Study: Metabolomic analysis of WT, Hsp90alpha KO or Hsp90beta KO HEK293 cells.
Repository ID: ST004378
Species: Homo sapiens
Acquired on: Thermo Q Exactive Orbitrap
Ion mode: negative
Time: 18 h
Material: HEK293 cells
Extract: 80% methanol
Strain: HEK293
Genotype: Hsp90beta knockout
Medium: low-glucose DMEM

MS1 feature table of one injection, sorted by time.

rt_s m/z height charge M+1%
480 177.030 2.9e4 - -
481 304.071 3.7e4 - -
481 131.045 3.5e4 - -
481 174.012 3.5e4 - -
481 386.074 3.3e4 - -
481 199.072 3.2e4 - -
482 155.002 2.2e5 - -
482 274.061 2.0e5 - -
482 640.284 3.6e4 - -
482 232.050 3.6e4 - -
482 101.036 2.9e4 - -
483 313.125 7.0e4 - -
483 280.078 5.9e4 - -
483 414.057 4.8e4 - -
483 149.036 2.6e4 - -
485 436.051 9.0e4 - -
485 330.004 6.9e4 - -
485 178.973 6.5e4 - -
485 314.026 6.4e4 - -
485 168.078 6.3e4 - -
485 232.023 6.2e4 - -
485 286.078 6.0e4 - -
485 119.030 4.9e4 - -
485 107.054 4.4e4 - -
485 184.073 4.3e4 - -
485 255.132 3.7e4 - -
485 235.039 3.4e4 - -
485 181.072 3.1e4 - -
485 212.033 3.0e4 - -
485 135.945 2.9e4 - -
485 236.051 2.7e4 - -
486 354.048 2.0e5 - -
486 278.062 1.5e5 - -
486 420.074 8.9e4 - -
486 172.015 7.3e4 - -
486 393.113 6.1e4 - -
486 128.072 6.0e4 - -
486 248.000 5.5e4 - -
486 187.083 5.4e4 - -
486 253.117 4.5e4 - -
